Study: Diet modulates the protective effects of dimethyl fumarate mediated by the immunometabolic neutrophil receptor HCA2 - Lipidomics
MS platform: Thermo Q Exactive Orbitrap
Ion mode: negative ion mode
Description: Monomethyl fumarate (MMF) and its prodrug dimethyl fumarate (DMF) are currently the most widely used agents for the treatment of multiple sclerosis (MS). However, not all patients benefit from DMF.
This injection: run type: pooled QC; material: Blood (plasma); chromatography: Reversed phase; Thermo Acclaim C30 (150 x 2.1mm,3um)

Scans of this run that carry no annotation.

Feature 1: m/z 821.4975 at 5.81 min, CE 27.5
773.723 / 124, 736.519 / 1000, 347.694 / 115, 151.101 / 100, 91.975 / 505, 72.934 / 99, 60.987 / 93

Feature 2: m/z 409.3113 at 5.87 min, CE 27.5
409.312 / 1000, 394.244 / 8, 389.911 / 9, 114.042 / 6, 91.978 / 22, 91.972 / 12, 62.928 / 6

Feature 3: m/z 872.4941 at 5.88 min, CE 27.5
736.518 / 1000, 585.746 / 150, 495.037 / 144, 442.657 / 122, 418.964 / 124, 332.805 / 128, 125.881 / 130, 91.975 / 630

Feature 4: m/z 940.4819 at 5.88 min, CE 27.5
932.216 / 72, 736.519 / 1000, 659.890 / 75, 494.041 / 72, 288.279 / 86, 139.858 / 62, 110.844 / 68, 91.974 / 127, 67.966 / 69

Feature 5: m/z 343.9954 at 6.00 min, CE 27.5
343.996 / 579, 300.005 / 1000, 256.016 / 664, 245.997 / 198, 227.984 / 193, 103.922 / 198, 91.977 / 371, 91.972 / 306, 65.983 / 142

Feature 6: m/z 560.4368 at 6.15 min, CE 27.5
560.436 / 1000, 147.250 / 23, 93.806 / 22, 91.976 / 67, 86.605 / 23, 77.509 / 19, 62.273 / 45, 53.491 / 16

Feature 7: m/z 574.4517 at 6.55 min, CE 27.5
574.451 / 1000, 333.210 / 5, 91.974 / 7, 63.831 / 49

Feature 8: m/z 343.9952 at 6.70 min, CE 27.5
343.995 / 641, 300.005 / 1000, 256.016 / 437, 227.984 / 272, 171.848 / 167, 131.970 / 145, 116.999 / 155, 104.929 / 172, 103.922 / 353, 91.975 / 238

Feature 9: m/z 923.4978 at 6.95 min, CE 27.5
252.831 / 96, 231.190 / 77, 209.145 / 89, 203.790 / 75, 119.885 / 65, 112.987 / 1000, 91.973 / 250, 77.051 / 70, 67.034 / 67

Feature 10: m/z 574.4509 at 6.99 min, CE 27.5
574.452 / 1000, 506.808 / 48, 91.977 / 124, 79.439 / 33, 74.521 / 36, 67.708 / 36, 63.830 / 43, 51.457 / 36

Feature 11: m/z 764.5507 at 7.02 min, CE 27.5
764.551 / 1000, 499.677 / 11, 389.247 / 11, 331.736 / 11, 303.234 / 17, 279.234 / 42, 277.217 / 26, 91.978 / 25, 91.972 / 17, 84.954 / 54

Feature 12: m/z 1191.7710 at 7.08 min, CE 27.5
969.603 / 442, 915.603 / 595, 751.439 / 677, 607.400 / 579, 533.277 / 632, 389.232 / 483, 277.181 / 463, 221.156 / 983, 91.979 / 696, 91.972 / 1000

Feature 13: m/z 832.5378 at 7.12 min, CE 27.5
764.551 / 1000, 651.529 / 166, 647.698 / 161, 627.838 / 146, 395.978 / 187, 344.977 / 158, 258.191 / 158, 243.732 / 164, 155.108 / 160, 91.977 / 596

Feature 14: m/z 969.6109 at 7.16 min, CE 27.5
751.449 / 370, 694.401 / 327, 533.273 / 653, 381.959 / 281, 329.342 / 326, 92.950 / 267, 91.979 / 575, 91.973 / 1000, 74.085 / 252

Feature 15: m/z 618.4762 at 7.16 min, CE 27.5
618.478 / 1000, 563.382 / 54, 501.955 / 46, 364.251 / 91, 120.852 / 40, 91.979 / 93, 91.973 / 123

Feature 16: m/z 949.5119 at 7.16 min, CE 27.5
947.156 / 56, 754.422 / 67, 733.234 / 59, 273.958 / 57, 169.023 / 55, 112.987 / 1000, 108.009 / 53, 91.977 / 271, 67.975 / 52

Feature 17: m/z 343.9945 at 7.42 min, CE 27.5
343.996 / 532, 300.745 / 175, 300.006 / 1000, 256.017 / 258, 245.998 / 194, 227.985 / 217, 158.965 / 169, 103.922 / 271, 91.977 / 660

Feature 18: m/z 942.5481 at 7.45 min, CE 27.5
779.309 / 68, 402.761 / 64, 194.988 / 66, 181.083 / 63, 112.987 / 1000, 91.977 / 343

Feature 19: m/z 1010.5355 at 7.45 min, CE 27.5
902.212 / 79, 612.864 / 79, 272.311 / 85, 141.021 / 84, 112.987 / 1000, 110.942 / 70, 91.977 / 308, 91.971 / 139, 88.869 / 73

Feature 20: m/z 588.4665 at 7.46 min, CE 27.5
588.467 / 1000, 319.673 / 10, 288.897 / 8, 236.249 / 11, 170.872 / 15, 91.976 / 26, 89.958 / 9

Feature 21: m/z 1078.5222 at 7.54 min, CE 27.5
686.249 / 133, 419.908 / 141, 399.015 / 124, 167.034 / 143, 148.971 / 125, 112.987 / 1000, 91.974 / 721

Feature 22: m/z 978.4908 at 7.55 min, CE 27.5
605.239 / 97, 326.341 / 98, 316.868 / 89, 217.200 / 94, 112.987 / 1000, 91.978 / 385, 91.972 / 190

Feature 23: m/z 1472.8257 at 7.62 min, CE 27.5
1472.820 / 750, 917.093 / 389, 306.084 / 1000, 262.091 / 415, 206.225 / 344, 116.857 / 326

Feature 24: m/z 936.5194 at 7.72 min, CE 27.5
551.879 / 81, 374.753 / 82, 270.955 / 87, 210.015 / 71, 201.890 / 81, 158.839 / 74, 142.940 / 71, 112.987 / 1000, 91.978 / 130, 91.972 / 169

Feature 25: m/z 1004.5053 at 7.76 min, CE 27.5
347.906 / 123, 268.137 / 131, 243.253 / 139, 188.032 / 107, 140.933 / 108, 133.179 / 95, 112.987 / 1000, 91.979 / 308, 91.972 / 215

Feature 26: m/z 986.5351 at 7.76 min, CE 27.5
112.987 / 1000, 91.975 / 169

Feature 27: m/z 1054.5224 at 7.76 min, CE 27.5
806.755 / 47, 623.642 / 43, 393.789 / 42, 180.975 / 50, 136.072 / 41, 112.987 / 1000, 91.976 / 345

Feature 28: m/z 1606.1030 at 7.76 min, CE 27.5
765.548 / 268, 304.236 / 312, 303.233 / 627, 279.233 / 1000, 253.217 / 329, 201.687 / 172, 166.209 / 199, 136.779 / 175

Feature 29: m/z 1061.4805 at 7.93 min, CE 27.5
857.518 / 1000, 553.277 / 115, 391.225 / 126, 336.897 / 75, 330.979 / 140, 303.234 / 270, 259.242 / 72, 255.233 / 152, 241.012 / 207, 91.974 / 250

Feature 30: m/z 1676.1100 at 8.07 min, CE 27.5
851.390 / 804, 421.470 / 773, 279.234 / 1000, 277.571 / 577, 235.237 / 607, 191.826 / 635, 146.822 / 464, 126.067 / 430

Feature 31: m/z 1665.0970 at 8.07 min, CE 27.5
1436.711 / 321, 884.533 / 718, 883.537 / 1000, 757.338 / 286, 451.132 / 229, 303.234 / 369, 281.249 / 510, 268.330 / 201, 241.011 / 216, 199.191 / 197

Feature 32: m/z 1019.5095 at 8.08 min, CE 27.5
883.536 / 1000, 708.157 / 130, 579.301 / 155, 303.234 / 289, 281.249 / 416, 242.739 / 146, 241.011 / 250, 216.859 / 144, 162.028 / 156, 91.973 / 512

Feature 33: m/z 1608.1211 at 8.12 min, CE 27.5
1036.793 / 271, 602.545 / 218, 279.233 / 1000, 266.934 / 217, 226.416 / 179, 164.610 / 145, 148.216 / 142, 134.579 / 126, 123.096 / 122, 112.929 / 117

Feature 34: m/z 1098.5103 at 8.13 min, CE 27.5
1014.380 / 113, 986.612 / 103, 742.551 / 136, 638.384 / 102, 536.048 / 126, 221.112 / 112, 187.232 / 93, 180.975 / 192, 112.987 / 1000, 91.973 / 374

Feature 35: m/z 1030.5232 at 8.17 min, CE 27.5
480.945 / 94, 133.089 / 73, 112.987 / 1000, 95.053 / 72, 91.977 / 346, 77.032 / 75

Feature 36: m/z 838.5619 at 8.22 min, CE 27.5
652.063 / 72, 492.304 / 110, 303.233 / 1000, 267.233 / 356, 173.154 / 71, 135.025 / 70, 91.974 / 282

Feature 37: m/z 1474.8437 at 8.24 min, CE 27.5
1474.849 / 925, 1167.768 / 183, 900.210 / 125, 669.321 / 142, 306.084 / 1000, 262.093 / 141, 221.126 / 118, 168.838 / 127, 158.047 / 208, 153.103 / 129

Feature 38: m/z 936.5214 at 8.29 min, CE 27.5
857.828 / 93, 550.741 / 102, 213.251 / 96, 178.957 / 91, 112.987 / 1000, 98.077 / 86, 98.026 / 74, 91.973 / 338, 71.023 / 85, 69.956 / 70

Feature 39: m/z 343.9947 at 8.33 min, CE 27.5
343.997 / 483, 300.005 / 637, 256.016 / 603, 227.986 / 289, 91.976 / 1000

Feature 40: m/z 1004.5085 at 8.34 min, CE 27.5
957.824 / 108, 489.771 / 101, 311.851 / 92, 112.987 / 1000, 98.945 / 81, 91.973 / 362, 91.006 / 85, 70.001 / 75

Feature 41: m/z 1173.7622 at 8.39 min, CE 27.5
1173.760 / 1000, 1096.536 / 57, 932.949 / 56, 637.363 / 50, 605.393 / 72, 447.482 / 48, 344.925 / 54, 257.156 / 147, 217.054 / 48, 91.973 / 137

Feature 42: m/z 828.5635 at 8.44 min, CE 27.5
828.565 / 965, 539.263 / 236, 377.210 / 476, 288.293 / 1000, 280.237 / 140, 241.218 / 885, 241.012 / 724, 223.001 / 192, 152.997 / 259, 91.974 / 175

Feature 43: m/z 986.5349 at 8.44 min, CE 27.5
725.647 / 49, 581.343 / 49, 548.783 / 42, 112.987 / 1000, 91.976 / 190

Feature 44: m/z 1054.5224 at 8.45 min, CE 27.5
724.433 / 129, 530.471 / 125, 261.081 / 111, 251.935 / 129, 159.201 / 121, 159.187 / 124, 112.987 / 895, 91.975 / 1000

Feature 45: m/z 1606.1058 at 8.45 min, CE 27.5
1348.098 / 1000, 750.363 / 989, 450.068 / 973, 327.235 / 958, 316.611 / 792, 231.467 / 615, 220.868 / 522, 132.983 / 449, 120.870 / 468, 117.685 / 499

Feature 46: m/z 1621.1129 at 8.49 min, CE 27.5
1043.610 / 92, 735.334 / 84, 719.566 / 83, 687.545 / 1000, 401.573 / 68, 391.782 / 69, 379.130 / 78, 295.217 / 64, 252.017 / 58, 112.987 / 507

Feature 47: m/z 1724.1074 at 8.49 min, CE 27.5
1647.631 / 1000, 1606.011 / 859, 1225.728 / 952, 790.539 / 913, 599.809 / 688, 544.383 / 668, 397.741 / 690, 327.232 / 922, 255.402 / 572, 203.227 / 546

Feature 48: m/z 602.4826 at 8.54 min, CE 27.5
602.483 / 1000, 538.053 / 95, 522.559 / 102, 513.557 / 119, 448.454 / 102, 136.150 / 91, 91.975 / 301, 76.057 / 87

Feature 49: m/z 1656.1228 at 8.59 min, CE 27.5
946.378 / 101, 791.543 / 175, 790.540 / 320, 757.273 / 102, 328.237 / 327, 327.234 / 1000, 327.198 / 109, 283.244 / 309, 256.237 / 156, 255.233 / 724

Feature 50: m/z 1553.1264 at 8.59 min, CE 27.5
688.550 / 688, 687.547 / 1000, 255.234 / 46, 168.044 / 135

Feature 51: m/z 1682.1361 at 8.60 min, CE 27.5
1534.226 / 202, 1375.280 / 222, 981.088 / 221, 945.496 / 215, 327.234 / 1000, 290.126 / 147, 283.243 / 466, 281.249 / 558, 255.233 / 408, 197.071 / 114

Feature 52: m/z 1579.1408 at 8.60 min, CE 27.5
1241.255 / 77, 931.862 / 71, 825.738 / 73, 739.724 / 62, 711.405 / 65, 687.546 / 1000, 198.071 / 46, 168.043 / 91, 157.599 / 42

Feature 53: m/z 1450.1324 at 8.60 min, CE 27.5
1414.891 / 67, 951.992 / 63, 689.655 / 64, 687.546 / 1000, 518.837 / 58, 383.459 / 64, 374.442 / 65, 355.987 / 60, 168.207 / 61, 157.180 / 52

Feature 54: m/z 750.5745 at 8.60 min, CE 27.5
690.541 / 120, 255.233 / 1000, 227.202 / 880, 168.044 / 54

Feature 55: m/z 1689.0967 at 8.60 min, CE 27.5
1495.738 / 1000, 989.046 / 875, 687.549 / 869, 458.260 / 639, 411.830 / 678, 273.529 / 658, 258.314 / 568, 197.750 / 543, 183.452 / 505, 149.799 / 523

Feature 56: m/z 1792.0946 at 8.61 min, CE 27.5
1112.697 / 857, 823.967 / 1000, 813.862 / 976, 392.696 / 724, 296.766 / 750, 214.652 / 589, 212.199 / 603, 198.392 / 556, 191.682 / 524, 132.850 / 427

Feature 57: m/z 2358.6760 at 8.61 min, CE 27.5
687.546 / 1000, 489.272 / 208, 485.444 / 204, 220.006 / 162, 214.038 / 146, 208.371 / 151

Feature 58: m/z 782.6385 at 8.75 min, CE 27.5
722.617 / 1000, 168.044 / 448, 78.959 / 130

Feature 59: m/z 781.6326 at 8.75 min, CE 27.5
721.611 / 1000, 593.557 / 48, 263.888 / 44, 168.044 / 503, 91.975 / 306, 78.960 / 121

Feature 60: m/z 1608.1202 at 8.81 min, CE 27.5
766.540 / 329, 480.309 / 79, 303.233 / 1000, 259.244 / 61, 255.233 / 351

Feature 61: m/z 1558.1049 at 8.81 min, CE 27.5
1325.681 / 70, 766.539 / 363, 716.524 / 373, 480.312 / 115, 303.233 / 1000, 281.248 / 303, 255.233 / 665, 253.218 / 654, 227.202 / 94, 168.044 / 58

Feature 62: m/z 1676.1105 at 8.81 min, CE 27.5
1564.819 / 458, 766.530 / 468, 599.335 / 327, 565.939 / 376, 353.390 / 348, 323.034 / 287, 304.235 / 492, 303.235 / 1000, 193.394 / 265, 159.636 / 267

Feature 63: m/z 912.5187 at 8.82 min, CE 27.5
782.380 / 280, 398.714 / 225, 194.005 / 196, 112.987 / 676, 95.066 / 194, 91.974 / 1000

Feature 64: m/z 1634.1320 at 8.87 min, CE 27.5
792.558 / 236, 766.546 / 120, 583.181 / 62, 504.326 / 73, 447.086 / 68, 303.233 / 1000, 281.249 / 257, 279.233 / 72, 259.243 / 85, 255.233 / 271

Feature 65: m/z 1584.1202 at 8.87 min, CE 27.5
767.544 / 223, 766.538 / 337, 743.543 / 222, 742.543 / 268, 480.307 / 206, 304.236 / 300, 303.233 / 1000, 281.249 / 940, 255.233 / 387, 253.218 / 585

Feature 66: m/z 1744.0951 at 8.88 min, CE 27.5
1119.007 / 1000, 619.362 / 795, 497.504 / 903, 442.695 / 734, 355.439 / 630, 308.993 / 618, 306.836 / 612, 277.570 / 589, 259.729 / 579, 241.175 / 661

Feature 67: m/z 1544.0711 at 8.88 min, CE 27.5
1366.256 / 320, 778.510 / 294, 765.194 / 319, 443.364 / 255, 419.152 / 302, 327.233 / 1000, 283.242 / 506, 265.884 / 293, 255.234 / 884, 182.557 / 258

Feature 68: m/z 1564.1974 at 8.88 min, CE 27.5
1375.221 / 129, 1358.299 / 119, 992.516 / 106, 912.969 / 116, 722.618 / 1000, 182.211 / 82, 168.647 / 67, 166.082 / 68, 155.544 / 61, 122.668 / 61

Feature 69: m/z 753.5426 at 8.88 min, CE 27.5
704.628 / 195, 395.222 / 207, 377.211 / 679, 346.853 / 195, 288.292 / 446, 286.731 / 180, 244.233 / 182, 241.218 / 1000, 152.997 / 547, 91.974 / 769

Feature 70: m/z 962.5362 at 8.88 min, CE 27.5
740.312 / 112, 713.912 / 124, 566.092 / 124, 468.180 / 112, 388.215 / 121, 334.104 / 115, 161.195 / 111, 151.830 / 122, 112.987 / 1000, 91.974 / 875

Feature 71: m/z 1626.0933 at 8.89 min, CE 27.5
965.328 / 1000, 555.784 / 886, 340.698 / 796, 309.767 / 828, 292.271 / 783, 220.593 / 727, 185.838 / 630, 161.171 / 580, 154.425 / 572, 112.986 / 733

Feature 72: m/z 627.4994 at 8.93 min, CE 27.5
627.500 / 1000, 377.078 / 177, 315.977 / 150, 235.009 / 147, 139.010 / 136, 120.016 / 144, 91.977 / 411

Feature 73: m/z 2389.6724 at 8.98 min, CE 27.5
767.550 / 92, 766.541 / 433, 766.418 / 54, 480.311 / 121, 304.237 / 83, 303.233 / 1000, 259.243 / 57, 255.233 / 358, 224.070 / 41

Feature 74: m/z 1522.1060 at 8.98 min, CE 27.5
740.547 / 505, 377.210 / 57, 328.949 / 45, 288.293 / 1000, 241.217 / 373, 152.997 / 51

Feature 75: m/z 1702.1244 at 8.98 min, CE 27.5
928.531 / 496, 827.473 / 493, 458.266 / 481, 303.232 / 1000, 241.515 / 372, 227.607 / 357, 153.048 / 272, 149.521 / 261, 133.705 / 220

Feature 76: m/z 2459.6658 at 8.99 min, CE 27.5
2199.303 / 643, 2186.456 / 685, 924.543 / 594, 778.519 / 577, 778.388 / 688, 657.748 / 532, 611.469 / 507, 396.724 / 446, 365.239 / 416, 303.232 / 1000

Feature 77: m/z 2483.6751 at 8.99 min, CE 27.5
1833.186 / 1000, 649.569 / 843, 607.627 / 763, 552.924 / 728, 303.235 / 731, 257.169 / 554, 225.353 / 514

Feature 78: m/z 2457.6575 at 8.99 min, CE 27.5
1970.736 / 1000, 1837.598 / 859, 840.210 / 741, 286.867 / 661, 248.997 / 507

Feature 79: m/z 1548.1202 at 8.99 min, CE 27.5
740.553 / 368, 673.271 / 69, 290.870 / 81, 288.293 / 1000, 287.288 / 93, 270.858 / 83, 241.217 / 388, 224.391 / 93, 172.719 / 75, 137.443 / 72

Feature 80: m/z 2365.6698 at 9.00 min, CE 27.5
973.577 / 543, 785.663 / 515, 594.826 / 451, 466.739 / 478, 453.297 / 458, 445.955 / 483, 444.945 / 457, 366.634 / 476, 303.233 / 1000, 255.234 / 791

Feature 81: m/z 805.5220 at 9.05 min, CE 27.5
328.237 / 131, 327.233 / 100, 283.245 / 97, 282.243 / 158, 281.239 / 645, 280.237 / 1000, 279.233 / 725, 257.240 / 193, 256.237 / 387, 255.233 / 272

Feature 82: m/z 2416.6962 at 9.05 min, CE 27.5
1760.185 / 333, 1641.053 / 347, 1518.386 / 273, 1280.819 / 308, 659.790 / 272, 411.979 / 230, 303.233 / 1000, 281.249 / 281, 279.231 / 243, 255.235 / 353

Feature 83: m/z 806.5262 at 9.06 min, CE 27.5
328.236 / 128, 283.246 / 113, 282.243 / 309, 281.239 / 562, 280.238 / 470, 279.234 / 391, 257.241 / 225, 256.237 / 197, 255.233 / 144, 91.976 / 1000

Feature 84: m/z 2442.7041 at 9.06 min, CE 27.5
1236.821 / 912, 1221.694 / 978, 911.513 / 1000, 792.555 / 960, 646.696 / 802, 526.438 / 912, 382.586 / 875, 347.005 / 700, 346.813 / 782, 303.231 / 762

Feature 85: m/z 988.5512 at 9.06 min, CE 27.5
643.510 / 217, 549.906 / 244, 412.756 / 205, 158.885 / 195, 112.987 / 387, 91.977 / 1000, 82.053 / 188

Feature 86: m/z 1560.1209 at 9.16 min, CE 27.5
742.540 / 357, 480.310 / 67, 279.233 / 1000, 255.233 / 312

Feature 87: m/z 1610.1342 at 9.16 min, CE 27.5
792.551 / 340, 742.548 / 309, 709.516 / 89, 506.326 / 144, 480.307 / 96, 303.233 / 872, 281.249 / 403, 279.233 / 1000, 259.242 / 91, 255.233 / 404

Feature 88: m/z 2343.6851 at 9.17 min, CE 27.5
768.566 / 94, 766.543 / 70, 743.548 / 94, 742.541 / 346, 480.311 / 107, 303.233 / 121, 281.250 / 83, 280.237 / 85, 279.233 / 1000, 255.233 / 312

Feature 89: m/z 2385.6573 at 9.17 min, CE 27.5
1213.882 / 178, 742.539 / 363, 544.650 / 157, 390.862 / 153, 279.233 / 1000, 255.234 / 341, 240.687 / 138, 204.334 / 107, 197.805 / 119

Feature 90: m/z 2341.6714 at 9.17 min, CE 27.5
1537.421 / 472, 306.395 / 307, 303.235 / 553, 299.073 / 331, 279.232 / 1000, 255.232 / 600, 195.701 / 267

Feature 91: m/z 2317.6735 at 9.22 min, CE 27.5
743.548 / 81, 742.541 / 408, 480.309 / 59, 280.237 / 77, 279.233 / 1000, 255.233 / 322

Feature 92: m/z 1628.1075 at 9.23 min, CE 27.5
1116.050 / 122, 967.571 / 138, 868.846 / 122, 742.545 / 184, 569.515 / 122, 473.829 / 104, 364.121 / 136, 279.233 / 467, 255.233 / 206, 112.987 / 1000

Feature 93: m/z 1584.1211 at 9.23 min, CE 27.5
1471.576 / 148, 902.124 / 160, 877.412 / 166, 766.544 / 198, 742.544 / 374, 618.324 / 130, 414.081 / 132, 303.233 / 826, 279.233 / 1000, 255.234 / 630

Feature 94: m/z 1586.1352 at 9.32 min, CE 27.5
768.557 / 163, 742.540 / 188, 281.249 / 195, 279.233 / 1000, 255.233 / 139

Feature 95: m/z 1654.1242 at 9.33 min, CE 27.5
1130.542 / 302, 311.075 / 240, 279.233 / 1000, 235.607 / 216, 230.020 / 242, 220.431 / 234, 202.800 / 199, 119.962 / 159

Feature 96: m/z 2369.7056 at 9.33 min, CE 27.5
1581.326 / 68, 813.773 / 65, 769.554 / 63, 768.553 / 221, 742.541 / 161, 677.030 / 55, 281.249 / 313, 280.236 / 73, 279.233 / 1000, 255.234 / 96

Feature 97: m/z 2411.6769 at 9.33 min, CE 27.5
2115.099 / 349, 2006.789 / 367, 1634.131 / 329, 1562.912 / 367, 1462.362 / 303, 742.535 / 255, 281.248 / 293, 279.233 / 1000, 255.232 / 218, 235.178 / 209

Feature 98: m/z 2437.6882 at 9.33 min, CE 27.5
2236.175 / 448, 1599.631 / 394, 1118.979 / 436, 813.225 / 327, 768.547 / 340, 637.212 / 309, 621.500 / 339, 618.627 / 353, 456.191 / 281, 279.233 / 1000

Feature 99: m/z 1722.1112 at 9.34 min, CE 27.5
1044.111 / 1000, 442.191 / 829, 432.182 / 948, 375.348 / 768, 365.691 / 720, 290.769 / 740, 180.910 / 542, 166.875 / 637, 149.443 / 488, 123.910 / 640

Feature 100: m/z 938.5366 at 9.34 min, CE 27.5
842.288 / 92, 498.485 / 81, 176.949 / 77, 112.987 / 1000, 91.976 / 691, 76.018 / 68

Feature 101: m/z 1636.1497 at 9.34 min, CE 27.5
303.234 / 790, 281.248 / 370, 279.233 / 1000, 160.225 / 174, 152.442 / 181, 147.007 / 198, 115.488 / 153

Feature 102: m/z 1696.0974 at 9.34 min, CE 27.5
600.547 / 952, 600.323 / 1000, 448.709 / 927, 413.769 / 831, 264.810 / 731, 228.770 / 789, 190.659 / 642, 182.684 / 518, 177.028 / 692, 176.712 / 605

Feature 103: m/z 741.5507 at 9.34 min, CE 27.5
741.547 / 301, 573.025 / 195, 304.238 / 303, 289.295 / 890, 288.292 / 1000, 256.238 / 298, 242.221 / 435, 241.216 / 303, 152.996 / 205, 91.976 / 312

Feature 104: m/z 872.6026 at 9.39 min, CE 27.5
659.032 / 202, 279.234 / 230, 195.102 / 151, 188.936 / 162, 180.103 / 142, 112.987 / 854, 108.987 / 170, 91.979 / 294, 91.973 / 937, 89.025 / 1000

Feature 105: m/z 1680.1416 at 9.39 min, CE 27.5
1488.024 / 1000, 1133.181 / 913, 411.724 / 741, 307.076 / 721, 283.181 / 586, 197.334 / 513, 175.559 / 494, 158.602 / 543, 151.001 / 421

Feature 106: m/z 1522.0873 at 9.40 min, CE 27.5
1356.838 / 161, 908.753 / 161, 634.711 / 164, 444.136 / 147, 391.373 / 180, 337.617 / 148, 303.232 / 1000, 299.936 / 149, 255.234 / 312, 151.858 / 142

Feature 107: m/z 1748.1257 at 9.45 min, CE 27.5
765.854 / 1000, 463.252 / 922, 253.546 / 678, 238.694 / 656, 234.823 / 733

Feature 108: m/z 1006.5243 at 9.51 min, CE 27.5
820.512 / 181, 713.765 / 183, 165.898 / 201, 152.009 / 156, 138.153 / 175, 112.987 / 905, 110.940 / 176, 101.939 / 160, 91.975 / 1000

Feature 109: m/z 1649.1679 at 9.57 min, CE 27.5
473.272 / 815, 432.323 / 1000, 416.122 / 778, 365.284 / 829, 296.921 / 685, 266.014 / 625, 256.333 / 767, 232.772 / 638, 192.885 / 597, 126.027 / 430

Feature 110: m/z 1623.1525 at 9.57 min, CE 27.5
1463.041 / 901, 764.620 / 867, 759.953 / 1000, 395.039 / 679, 293.206 / 691, 252.265 / 588, 223.124 / 618, 194.985 / 500, 178.398 / 547, 112.987 / 637

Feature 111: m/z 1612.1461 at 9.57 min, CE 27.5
828.826 / 291, 768.554 / 329, 629.871 / 283, 464.732 / 254, 387.152 / 222, 305.249 / 731, 299.300 / 192, 279.233 / 1000, 255.234 / 521, 201.856 / 190

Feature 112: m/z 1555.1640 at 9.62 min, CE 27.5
1114.509 / 222, 742.542 / 286, 737.592 / 253, 685.242 / 178, 515.570 / 211, 288.292 / 843, 279.233 / 1000, 255.234 / 322, 241.217 / 233, 170.495 / 156

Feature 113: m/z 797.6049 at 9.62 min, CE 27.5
737.583 / 59, 466.296 / 46, 288.293 / 1000, 241.218 / 344

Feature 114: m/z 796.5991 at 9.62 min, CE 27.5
736.576 / 54, 466.295 / 58, 287.286 / 1000, 241.218 / 358

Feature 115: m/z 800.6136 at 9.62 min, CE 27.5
740.592 / 159, 291.302 / 145, 290.299 / 583, 289.296 / 1000, 288.292 / 802, 243.224 / 186, 242.221 / 355, 241.218 / 283, 91.979 / 155, 91.972 / 182

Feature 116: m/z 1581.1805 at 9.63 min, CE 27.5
768.556 / 422, 737.581 / 275, 687.397 / 80, 305.281 / 85, 305.249 / 975, 288.293 / 1000, 281.248 / 103, 279.234 / 157, 255.233 / 292, 241.218 / 253

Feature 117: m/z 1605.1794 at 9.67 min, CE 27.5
1516.121 / 160, 1357.737 / 139, 1006.847 / 140, 792.562 / 291, 737.585 / 390, 329.250 / 846, 288.293 / 1000, 285.259 / 209, 255.233 / 414, 241.218 / 364

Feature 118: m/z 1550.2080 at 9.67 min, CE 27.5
1399.670 / 81, 987.777 / 72, 810.045 / 78, 737.583 / 327, 288.292 / 1000, 287.287 / 64, 241.218 / 307, 196.151 / 41
